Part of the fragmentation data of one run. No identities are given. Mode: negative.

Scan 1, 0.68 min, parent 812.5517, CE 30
[275.1994,55]; [303.2298,31]; [738.5090,1000]; [752.5596,481]; [812.5621,110]

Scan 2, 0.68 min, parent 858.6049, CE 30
[327.2285,185]; [739.5084,45]; [784.5723,1000]; [858.6025,227]

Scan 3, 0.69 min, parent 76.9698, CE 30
[59.9679,1000]; [76.9713,531]

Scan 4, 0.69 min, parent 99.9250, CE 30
[41.9999,1000]; [83.9341,565]

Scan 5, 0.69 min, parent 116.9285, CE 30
[99.9250,1000]; [116.9299,34]

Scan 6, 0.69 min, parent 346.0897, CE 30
[61.9882,1000]; [112.0406,42]

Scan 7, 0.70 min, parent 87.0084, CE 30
[41.0054,1000]

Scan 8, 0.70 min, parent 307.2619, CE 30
[65.9982,199]; [101.0215,145]; [112.0398,145]; [115.0386,93]; [139.0305,102]; [154.0509,125]; [156.0313,216]; [157.0412,549]; [159.0177,163]; [307.2591,1000]

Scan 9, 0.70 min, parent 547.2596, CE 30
[112.0377,187]; [156.0608,52]; [212.0557,136]; [244.0796,98]; [251.1981,1000]; [253.0863,58]; [253.1013,50]; [290.1202,89]; [422.1811,64]; [446.1186,88]

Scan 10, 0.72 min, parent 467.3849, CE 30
[120.0062,22]; [143.0352,17]; [149.0378,70]; [150.0548,35]; [152.0312,34]; [153.0288,35]; [166.0485,52]; [207.1130,43]; [389.3353,33]; [467.3848,1000]

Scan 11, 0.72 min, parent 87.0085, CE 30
[41.0053,1000]

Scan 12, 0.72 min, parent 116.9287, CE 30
[99.9252,1000]; [116.9298,35]

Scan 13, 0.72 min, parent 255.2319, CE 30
[65.9990,36]; [84.0158,15]; [96.9592,20]; [120.0083,24]; [237.2198,6]; [255.2288,1000]

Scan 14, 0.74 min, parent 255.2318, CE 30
[41.9992,9]; [42.0081,6]; [65.9999,19]; [67.0038,45]; [92.0196,18]; [98.0295,18]; [120.0075,20]; [237.2197,7]; [255.2307,1000]

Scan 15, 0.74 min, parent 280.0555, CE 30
[41.9985,761]; [96.9599,643]; [97.0310,385]; [99.0112,909]; [109.0231,954]; [139.0275,1000]; [139.9980,926]; [153.0199,484]; [179.0203,873]; [221.0549,582]

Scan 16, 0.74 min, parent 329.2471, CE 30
[41.9990,265]; [59.0153,287]; [167.0334,597]; [199.0585,201]; [204.0222,355]; [213.0737,260]; [255.2320,653]; [283.2560,180]; [286.0913,421]; [329.2437,1000]

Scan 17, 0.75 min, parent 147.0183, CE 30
[41.9996,706]; [44.9987,327]; [46.9965,197]; [50.0057,243]; [61.9867,361]; [61.9921,45]; [76.0197,1000]

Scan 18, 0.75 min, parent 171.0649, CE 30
[41.9994,217]; [59.0135,215]; [61.9899,176]; [67.0207,46]; [79.9577,1000]; [96.9613,110]; [107.0509,463]; [125.0054,562]

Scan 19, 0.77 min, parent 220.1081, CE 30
[41.9991,44]; [65.9986,50]; [66.0357,80]; [102.0361,35]; [109.0223,36]; [138.0560,1000]; [148.0493,78]; [149.0581,42]; [174.0203,36]; [205.1243,310]

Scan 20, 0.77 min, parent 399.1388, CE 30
[124.0403,712]; [138.0551,1000]; [152.0360,367]; [155.0685,117]; [156.0645,529]; [199.0644,151]; [259.2399,119]; [274.0895,164]; [281.2427,192]; [303.2329,683]

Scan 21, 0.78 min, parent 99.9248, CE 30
[42.0007,1000]; [99.9254,514]

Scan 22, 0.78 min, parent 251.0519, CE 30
[59.0134,75]; [61.9885,1000]

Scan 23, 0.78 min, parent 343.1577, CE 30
[61.9893,9]; [167.0373,8]; [183.0109,22]; [184.0182,23]; [281.2428,14]; [283.2618,29]; [325.1527,12]; [331.2602,57]; [331.2787,20]; [343.1557,1000]

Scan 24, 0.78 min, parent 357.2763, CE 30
[183.0083,906]; [184.0202,670]; [198.0409,397]; [285.0758,357]; [343.1459,392]; [357.2776,1000]

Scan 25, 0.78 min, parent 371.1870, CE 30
[78.9183,7]; [79.9577,6]; [124.0376,6]; [183.0123,32]; [184.0127,6]; [218.0437,30]; [246.0442,12]; [246.0568,12]; [253.2192,12]; [371.1869,1000]

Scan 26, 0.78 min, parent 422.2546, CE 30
[79.9583,15]; [140.0400,24]; [151.9930,37]; [172.0609,22]; [179.0375,23]; [224.0201,20]; [233.0484,21]; [303.2333,12]; [304.2360,109]; [422.2589,1000]

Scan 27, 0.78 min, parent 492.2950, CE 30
[97.0281,64]; [113.0215,31]; [115.0390,53]; [125.0225,49]; [143.0339,1000]; [156.0645,51]; [161.0444,234]; [170.0443,41]; [250.0695,152]; [303.2307,682]

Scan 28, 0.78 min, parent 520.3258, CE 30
[71.0136,44]; [80.9149,38]; [97.0310,61]; [112.0412,42]; [143.0331,1000]; [161.0441,227]; [170.0454,33]; [209.0529,134]; [303.2272,43]; [331.2627,732]

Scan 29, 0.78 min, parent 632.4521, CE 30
[630.4349,7]; [632.4561,1000]

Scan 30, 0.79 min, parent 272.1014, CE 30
[65.9999,950]; [78.9208,346]; [80.9178,395]; [87.0060,1000]; [99.0045,485]; [111.0105,308]; [112.0408,413]; [122.0266,431]; [146.0244,353]; [147.0156,591]

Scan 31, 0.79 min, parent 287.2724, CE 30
[65.9981,674]; [86.9910,309]; [96.9590,653]; [105.0004,680]; [107.0261,687]; [138.0540,779]; [147.0113,604]; [175.0038,439]; [227.1986,1000]

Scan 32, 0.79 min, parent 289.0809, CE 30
[65.9981,607]; [112.0427,379]; [115.0226,977]; [162.0509,414]; [175.9965,690]; [186.0236,443]; [187.0483,711]; [204.0322,975]; [212.0497,473]; [262.0728,1000]

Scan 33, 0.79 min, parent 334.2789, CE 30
[65.9981,59]; [78.9174,65]; [80.9129,66]; [162.0242,70]; [165.0894,141]; [178.1233,97]; [334.2784,1000]

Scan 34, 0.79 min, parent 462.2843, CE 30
[61.9891,94]; [78.9195,114]; [112.0377,53]; [113.0228,312]; [259.2414,65]; [303.2349,1000]; [372.1099,121]; [405.2671,252]; [428.2419,117]; [462.2903,262]

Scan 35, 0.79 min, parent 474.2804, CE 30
[61.9890,71]; [97.0278,63]; [125.0195,42]; [135.9772,65]; [143.0342,228]; [180.0266,65]; [259.2413,126]; [281.2402,489]; [303.2321,1000]; [303.2712,39]

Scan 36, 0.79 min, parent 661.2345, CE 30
[112.0420,68]; [124.0384,43]; [129.0200,44]; [156.0660,1000]; [209.0544,93]; [224.0285,77]; [329.2458,47]; [331.2567,187]

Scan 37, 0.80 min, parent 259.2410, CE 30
[61.9921,197]; [65.9982,203]; [78.9200,1000]; [96.9641,924]; [98.9515,249]

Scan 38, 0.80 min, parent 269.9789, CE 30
[80.9167,1000]

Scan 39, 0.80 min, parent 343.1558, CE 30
[80.9161,17]; [83.0155,5]; [183.0139,30]; [184.0173,22]; [198.0312,14]; [239.0117,9]; [281.2441,64]; [283.2625,144]; [329.1290,5]; [343.1574,1000]

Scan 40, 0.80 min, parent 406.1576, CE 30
[112.0382,156]; [124.0390,788]; [144.0439,124]; [156.0652,1000]; [159.0556,199]; [191.0810,157]; [229.0976,748]; [251.0903,122]; [255.0751,135]; [301.1181,210]

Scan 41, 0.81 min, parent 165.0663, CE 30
[40.0210,1000]; [65.9985,87]; [111.9403,41]; [149.0107,35]; [149.0607,414]; [150.0647,71]; [150.0780,36]

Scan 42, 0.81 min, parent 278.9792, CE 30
[80.9170,1000]

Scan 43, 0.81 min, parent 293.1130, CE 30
[65.9989,1000]; [78.9193,243]; [80.9157,37]; [112.0375,51]; [122.0253,46]; [129.0464,556]; [131.0676,39]; [174.0446,45]; [203.0826,62]; [279.2312,49]

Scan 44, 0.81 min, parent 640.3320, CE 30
[393.2397,1000]; [421.2708,82]; [515.2878,998]; [640.3344,622]

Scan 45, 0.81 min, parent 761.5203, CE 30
[303.2314,225]; [734.5143,974]; [761.5255,1000]

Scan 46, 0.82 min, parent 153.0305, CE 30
[42.0016,1000]; [66.0044,396]; [79.9570,436]; [79.9664,291]

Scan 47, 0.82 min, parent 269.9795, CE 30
[80.9168,1000]

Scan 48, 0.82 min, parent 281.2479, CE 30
[78.9198,10]; [279.2273,10]; [281.2471,1000]

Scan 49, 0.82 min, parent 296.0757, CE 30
[65.9991,159]; [78.9196,339]; [80.9157,1000]; [96.9595,96]; [112.0381,114]; [118.0642,213]; [120.0422,96]; [124.9995,241]; [162.0583,237]; [283.2617,231]

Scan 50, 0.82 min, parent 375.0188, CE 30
[78.9181,1000]; [112.0375,31]; [124.0048,41]; [159.0558,95]; [160.0581,47]; [196.0586,74]; [279.2447,44]; [321.0865,32]

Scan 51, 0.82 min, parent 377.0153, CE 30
[78.9184,58]; [80.9173,1000]; [124.0035,115]; [126.0547,796]; [127.0596,205]; [196.0590,101]; [281.2445,84]; [281.2568,48]; [333.1556,86]; [345.2415,34]

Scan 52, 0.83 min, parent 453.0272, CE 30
[78.9185,170]; [319.0791,327]; [346.0920,1000]; [373.0981,62]

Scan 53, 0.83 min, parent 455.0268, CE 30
[80.9163,141]; [233.0465,35]; [319.0823,345]; [346.0918,1000]

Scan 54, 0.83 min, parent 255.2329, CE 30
[237.2210,16]; [255.2317,1000]

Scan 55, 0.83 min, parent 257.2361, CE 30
[59.0167,133]; [79.9589,123]; [80.9192,124]; [83.0135,31]; [96.9575,1000]; [97.0260,255]; [255.2327,937]; [257.2369,913]

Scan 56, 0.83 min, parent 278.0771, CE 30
[41.9990,151]; [78.9190,1000]; [82.0677,55]; [109.0382,51]; [126.0533,45]; [153.0301,54]; [161.0721,324]; [207.1127,506]

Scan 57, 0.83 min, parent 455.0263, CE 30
[78.9180,30]; [80.9159,134]; [221.0452,42]; [227.2019,51]; [233.0442,35]; [319.0798,386]; [346.0921,1000]; [373.1005,38]

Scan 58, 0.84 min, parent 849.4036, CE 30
[78.9186,1000]; [80.9168,874]; [753.5688,114]

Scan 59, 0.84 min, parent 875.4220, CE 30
[78.9191,1000]; [80.9169,613]; [875.4266,52]

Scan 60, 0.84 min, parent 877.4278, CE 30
[78.9187,277]; [80.9168,1000]; [781.5916,33]; [877.4291,57]

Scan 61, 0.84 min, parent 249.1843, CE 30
[248.9783,1000]

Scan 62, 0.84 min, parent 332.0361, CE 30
[61.9860,51]; [78.9174,232]; [80.9173,1000]; [137.0273,77]; [198.0556,276]; [283.0055,110]

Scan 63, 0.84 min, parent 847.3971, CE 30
[78.9188,1000]; [753.5590,119]

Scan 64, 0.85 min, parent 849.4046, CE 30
[78.9187,873]; [80.9166,1000]; [753.5623,71]; [849.4052,35]

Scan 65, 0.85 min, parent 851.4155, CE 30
[78.9182,315]; [80.9168,1000]; [851.4043,31]

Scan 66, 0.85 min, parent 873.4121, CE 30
[78.9189,1000]

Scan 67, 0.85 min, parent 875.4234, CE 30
[78.9187,1000]; [80.9166,705]; [781.5892,46]; [875.4250,68]

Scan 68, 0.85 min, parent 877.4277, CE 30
[78.9184,235]; [80.9167,1000]; [781.5880,43]; [850.5626,59]

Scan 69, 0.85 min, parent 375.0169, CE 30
[78.9189,1000]; [124.0040,95]; [159.0548,35]; [160.0561,34]

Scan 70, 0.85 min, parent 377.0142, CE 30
[78.9183,33]; [80.9165,1000]; [124.0042,98]; [126.0553,145]; [127.0597,50]

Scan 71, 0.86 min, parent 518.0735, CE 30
[78.9181,1000]; [80.9173,46]; [112.0404,97]; [143.0341,52]; [196.0609,334]; [240.0481,111]; [268.0813,224]; [286.0923,56]

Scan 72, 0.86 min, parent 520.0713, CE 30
[78.9185,45]; [80.9169,1000]; [112.0389,88]; [143.0337,53]; [196.0602,256]; [222.0375,46]; [240.0440,59]; [240.0584,53]; [268.0821,356]; [286.0901,89]

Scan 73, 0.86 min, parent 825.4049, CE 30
[78.9187,1000]; [80.9166,602]; [729.5458,38]; [731.5748,32]; [751.5554,35]

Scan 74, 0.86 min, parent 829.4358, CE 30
[78.9186,138]; [80.9168,216]; [253.0883,60]; [275.1997,1000]; [276.2043,40]; [301.2153,54]; [511.2888,70]

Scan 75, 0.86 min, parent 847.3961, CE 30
[78.9189,1000]; [753.5585,113]

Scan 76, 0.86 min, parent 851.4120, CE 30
[78.9187,263]; [80.9168,1000]

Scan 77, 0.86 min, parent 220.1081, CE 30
[65.0271,59]; [66.0351,133]; [78.0348,48]; [78.9177,49]; [80.9205,147]; [138.0553,1000]; [146.0228,66]; [148.0497,122]; [174.0204,120]; [205.1236,469]

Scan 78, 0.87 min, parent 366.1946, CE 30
[41.9991,8]; [78.9181,44]; [79.9567,15]; [80.9179,20]; [80.9661,9]; [106.9820,11]; [124.0080,12]; [348.2644,253]; [366.1934,1000]

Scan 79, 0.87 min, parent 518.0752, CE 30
[78.9188,1000]; [112.0388,121]; [143.0347,37]; [196.0601,419]; [240.0527,107]; [268.0803,452]; [286.0902,54]

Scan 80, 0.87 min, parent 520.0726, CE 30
[78.9171,33]; [80.9167,1000]; [112.0398,130]; [143.0327,65]; [178.0499,31]; [196.0602,478]; [222.0387,44]; [240.0495,118]; [268.0807,469]; [286.0933,62]

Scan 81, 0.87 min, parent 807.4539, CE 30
[78.9182,1000]; [80.9165,732]; [227.1935,84]; [242.0644,71]; [253.2162,395]; [268.0827,34]; [275.2023,261]; [301.2159,109]; [489.3141,46]; [725.5316,94]

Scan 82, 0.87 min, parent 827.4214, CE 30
[78.9187,363]; [80.9164,405]; [229.1927,30]; [253.0909,121]; [273.1888,227]; [275.2007,1000]; [491.2628,33]; [511.2884,339]; [731.5764,74]; [753.5612,422]

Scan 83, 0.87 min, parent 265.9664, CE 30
[78.9198,1000]

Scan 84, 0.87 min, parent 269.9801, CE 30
[80.9170,1000]

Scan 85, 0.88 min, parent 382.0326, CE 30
[78.9186,41]; [80.9163,1000]

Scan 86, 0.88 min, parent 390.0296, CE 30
[59.0143,56]; [78.9190,1000]; [80.9180,58]; [112.0397,82]; [147.0197,49]; [153.0295,346]; [155.0683,71]; [164.0373,61]; [175.0084,44]; [228.0776,215]

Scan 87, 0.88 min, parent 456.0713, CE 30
[78.9194,855]; [80.9172,221]; [126.0555,1000]; [234.0481,34]; [251.1009,61]; [319.0791,53]; [320.0828,225]; [332.1623,98]; [346.0915,61]; [347.0963,610]

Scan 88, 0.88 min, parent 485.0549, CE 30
[78.9180,816]; [80.9172,456]; [153.0311,678]; [156.0651,335]; [221.0442,1000]; [234.0371,287]; [235.0464,912]; [249.1898,169]; [302.0836,233]; [405.1296,234]

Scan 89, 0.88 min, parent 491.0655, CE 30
[78.9189,1000]; [156.0673,53]

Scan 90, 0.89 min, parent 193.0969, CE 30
[65.0267,89]; [65.9988,89]; [66.0374,89]; [80.9166,1000]; [110.0217,77]; [119.0324,60]; [138.0560,236]

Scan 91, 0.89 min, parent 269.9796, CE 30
[80.9170,1000]

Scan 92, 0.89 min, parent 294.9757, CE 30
[80.9168,1000]

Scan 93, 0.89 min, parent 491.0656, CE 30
[78.9186,1000]; [156.0659,35]

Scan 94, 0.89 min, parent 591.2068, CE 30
[78.9190,783]; [80.9170,1000]; [244.0792,50]

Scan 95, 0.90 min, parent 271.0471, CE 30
[80.9169,1000]; [143.0246,33]

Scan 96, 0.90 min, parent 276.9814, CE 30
[78.9190,1000]

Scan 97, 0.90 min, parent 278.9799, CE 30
[80.9171,1000]

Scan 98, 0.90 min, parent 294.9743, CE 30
[80.9170,1000]; [131.0358,53]

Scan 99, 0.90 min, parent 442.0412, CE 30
[78.9202,470]; [80.9166,1000]; [122.0343,86]; [141.0189,92]; [143.0437,93]; [164.0731,100]; [174.0147,77]; [191.0815,457]; [333.0839,249]; [347.2630,381]

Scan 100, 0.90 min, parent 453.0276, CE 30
[78.9188,113]; [233.0442,45]; [319.0796,358]; [346.0923,1000]

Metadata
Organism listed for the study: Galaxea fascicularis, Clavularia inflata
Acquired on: ABI Sciex 6600 TripleTOF
Study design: Two symbiotic corals, the stony coral Galaxea fascicularis and the soft coral Clavularia inflata, were exposed to acute heat stress (33 °C for 72 h) or kept at 27 °C. Whole holobiont metabolomes were compared to identify lineage-specific thermal responses.
Sample: treatment: control (27 °C); time: 72 h; method: HILIC, negative mode; material: whole coral holobiont; chromatography: HILIC; ACQUITY UPLC BEH Amide (100 x 2.1mm,1.7um)
Dataset: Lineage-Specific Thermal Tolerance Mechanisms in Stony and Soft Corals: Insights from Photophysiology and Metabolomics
